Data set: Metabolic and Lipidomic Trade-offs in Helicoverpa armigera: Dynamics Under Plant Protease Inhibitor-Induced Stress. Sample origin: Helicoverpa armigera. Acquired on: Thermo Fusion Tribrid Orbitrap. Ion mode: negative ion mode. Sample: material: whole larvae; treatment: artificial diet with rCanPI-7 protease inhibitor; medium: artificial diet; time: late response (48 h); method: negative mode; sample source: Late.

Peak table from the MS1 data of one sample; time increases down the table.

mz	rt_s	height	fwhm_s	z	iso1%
616.5176	650	9.5e3	14	-	-
920.5676	650	9.5e3	7	1	64
775.5400	652	3.2e4	16	-	-
887.5680	652	2.6e4	25	1	67
615.4775	652	2.0e4	12	-	-
665.5495	652	1.9e4	21	-	-
854.5188	652	1.8e4	14	-	-
623.5275	652	1.8e4	18	1	33
842.5563	652	1.5e4	18	-	-
447.3855	652	1.3e4	12	-	-
491.3605	652	1.1e4	62	-	-
772.4682	653	5.5e4	9	1	32
605.5170	653	5.4e4	20	1	50
918.4722	653	4.4e4	9	-	-
750.5281	653	3.9e4	12	1	40
824.5485	653	3.4e4	14	-	-
770.5359	653	2.4e4	11	1	43
708.8751	653	2.2e4	11	-	-
527.3392	653	1.0e4	18	-	-
715.4733	655	9.9e4	11	-	-
798.4700	655	3.3e4	14	-	-
777.5054	655	2.5e4	11	-	-
854.5634	655	2.3e4	11	-	-
720.2167	655	1.3e4	11	-	-
785.5733	657	1.1e5	9	-	-
714.4651	657	9.9e4	12	1	43
740.4744	657	8.5e4	14	1	47
715.5451	657	8.4e4	14	-	-
737.5414	657	5.0e4	14	-	-
714.5700	657	3.8e4	14	-	-
621.3064	657	3.4e4	12	1	37
784.5527	657	3.4e4	18	1	65
883.5419	657	3.3e4	12	1	39
622.5069	657	3.2e4	16	1	37
688.5456	657	2.7e4	18	-	-
691.5648	657	2.4e4	20	1	46
844.4653	657	1.9e4	9	-	-
863.6982	657	1.6e4	23	-	-
889.7168	657	1.2e4	20	-	-
684.5001	657	1.0e4	12	-	-
932.6343	657	9.5e3	12	-	-
714.4448	659	2.3e4	12	-	-
714.5589	661	7.6e4	16	1	35
844.5329	661	5.4e4	11	1	33
747.6050	661	4.5e4	11	-	-
840.5773	661	3.3e4	18	-	-
824.4862	661	3.2e4	14	1	47
875.5679	661	2.5e4	14	-	-
944.4871	661	1.9e4	14	-	-
734.5823	661	1.9e4	21	-	-
870.4860	661	1.4e4	11	-	-
746.5138	661	1.3e4	12	-	-
531.4435	661	1.2e4	12	-	-
810.5674	661	1.0e4	14	-	-
461.4012	661	1.0e4	7	-	-
327.2547	661	9.7e3	27	-	-
221.1551	661	9.4e3	5	-	-
857.5646	662	8.2e4	14	1	33
792.5901	664	3.6e4	16	-	-
801.5677	664	3.3e4	11	-	-
847.5708	664	1.2e4	20	-	-
687.5008	664	1.1e4	11	-	-
932.5209	664	9.5e3	21	-	-
200.6411	666	5.4e4	16	-	-
837.5506	666	3.1e4	20	-	-
200.8901	666	2.1e4	18	-	-
200.7668	666	1.8e4	14	-	-
812.5816	666	1.4e4	16	1	51
702.5107	668	8.9e4	16	1	37
802.6230	668	4.9e4	23	-	-
203.8553	668	4.5e4	7	-	-
200.6441	668	2.1e4	18	2	25
603.4654	668	1.4e4	14	1	59
200.8931	668	1.2e4	18	-	-
828.5225	669	1.0e5	20	1	50
639.4327	669	6.6e4	16	1	32
835.7111	669	2.9e4	14	-	-
795.8593	669	2.9e4	12	-	-
397.3699	669	2.2e4	27	1	34
203.9769	669	2.2e4	18	-	-
203.9829	669	1.9e4	18	-	-
828.4839	669	1.9e4	14	1	73
534.4907	669	1.1e4	12	-	-
758.5815	669	1.0e4	16	-	-
570.4682	669	9.4e3	34	-	-
799.5650	671	2.8e4	12	-	-
552.5023	671	1.9e4	16	-	-
207.3970	671	1.2e4	23	-	-
711.5202	671	1.2e4	16	-	-
822.5568	671	1.1e4	30	-	-
204.1047	671	1.0e4	14	-	-
673.4844	673	4.1e4	21	1	38
802.6359	673	3.3e4	18	-	-
207.2709	673	3.2e4	14	-	-
207.3939	673	2.8e4	23	-	-
1181.7068	673	2.7e4	50	1	86
829.6377	673	2.2e4	27	-	-
860.5226	673	2.2e4	25	-	-
802.6470	673	2.1e4	21	-	-
717.5798	673	1.7e4	12	1	56
807.5786	673	1.2e4	14	-	-
958.5389	673	1.2e4	23	1	63
564.5017	673	1.1e4	16	-	-
942.5584	673	1.1e4	14	-	-
858.5887	673	1.0e4	16	-	-
770.5813	675	9.6e4	16	1	39
713.5171	675	2.8e4	18	-	-
207.1483	675	2.0e4	20	-	-
501.4538	675	1.5e4	20	1	32
835.6892	675	1.3e4	16	-	-
872.6030	675	9.9e3	14	-	-
750.5877	676	9.0e4	16	1	20
207.1452	676	6.9e4	14	2	13
852.5789	676	5.3e4	16	1	55
845.5689	676	4.1e4	25	-	-
710.5143	676	2.9e4	14	-	-
716.5458	676	2.4e4	9	-	-
934.6505	676	1.5e4	12	1	80
607.5161	676	1.1e4	25	-	-
912.5400	678	2.3e4	23	1	49
753.5162	678	1.8e4	18	1	47
642.5340	678	1.2e4	14	-	-
779.5968	680	1.4e4	13	-	-
938.5375	682	9.1e4	29	1	54
788.5929	682	8.2e4	16	-	-
796.5164	682	5.1e4	16	1	55
775.5503	682	4.2e4	14	-	-
886.5378	682	3.5e4	20	1	69
675.5487	682	3.2e4	14	1	41
1032.5411	682	2.5e4	13	1	73
815.5972	682	2.0e4	20	-	-
764.5472	682	1.7e4	16	-	-
736.5313	682	1.3e4	18	-	-
835.5353	682	1.0e4	32	-	-
800.5940	684	7.3e4	13	1	42
699.5000	684	6.2e4	18	1	34
570.5126	684	5.6e4	14	1	35
581.5170	684	4.7e4	14	-	-
922.5811	684	3.7e4	16	1	48
690.5100	684	3.1e4	11	1	26
606.5113	684	2.3e4	23	-	-
889.5854	684	2.3e4	18	1	54
846.5729	684	1.6e4	23	-	-
766.5044	684	1.3e4	13	1	54
1025.2548	684	1.2e4	9	1	103
1006.5249	684	9.4e3	16	-	-
700.5321	685	6.7e4	13	-	-
858.5475	685	2.9e4	14	-	-
395.3905	685	2.7e4	14	1	32
774.5448	685	1.9e4	27	-	-
816.5226	685	1.5e4	16	1	59
725.5695	685	9.8e3	21	-	-
852.5012	687	8.2e4	11	1	53
774.4835	687	2.0e4	9	-	-
799.6020	687	1.5e4	29	-	-
920.4921	687	1.1e4	7	-	-
788.5471	689	7.2e4	29	1	47
859.5820	689	6.9e4	14	1	61
659.4396	689	2.6e4	13	1	45
716.5756	689	2.2e4	9	-	-
705.5577	689	1.7e4	14	1	52
781.5672	689	1.3e4	34	-	-
755.5317	691	9.5e4	16	1	44
578.5179	691	9.2e4	16	1	33
692.5106	691	4.7e4	18	1	36
599.5015	691	4.5e4	11	1	40
860.5052	691	3.0e4	13	1	58
818.5332	691	2.8e4	18	1	52
536.5070	691	2.4e4	11	-	-
696.4897	691	2.1e4	7	-	-
641.5124	691	1.8e4	16	1	37
650.5015	691	1.6e4	13	-	-
844.5807	691	1.4e4	13	-	-
676.5240	691	1.2e4	11	-	-
602.4949	691	1.1e4	14	-	-
584.4827	691	9.7e3	11	-	-
621.5221	691	9.6e3	11	-	-
742.4984	693	1.1e5	16	-	-
763.5540	693	5.6e4	20	-	-
790.6070	693	5.0e4	16	-	-
699.5478	693	3.5e4	18	1	44
871.5815	693	3.3e4	21	1	53
411.3853	693	2.8e4	21	1	36
910.5596	693	2.3e4	18	-	-
765.5516	693	1.6e4	25	-	-
644.5493	693	1.3e4	18	1	57
607.5322	694	4.1e4	21	-	-
774.5521	694	1.8e4	11	-	-
717.5579	696	3.4e4	18	-	-
872.5011	696	1.4e4	23	1	53
868.4895	696	1.2e4	12	-	-
742.4838	698	3.8e4	14	1	51
768.5177	698	1.3e4	25	-	-
803.5063	698	9.3e3	7	-	-
836.5438	700	9.9e4	14	1	47
800.5020	700	6.0e4	14	1	48
743.4912	700	4.5e4	12	-	-
533.4590	700	3.8e4	12	1	50
742.6056	700	3.3e4	14	-	-
826.5053	700	3.2e4	14	-	-
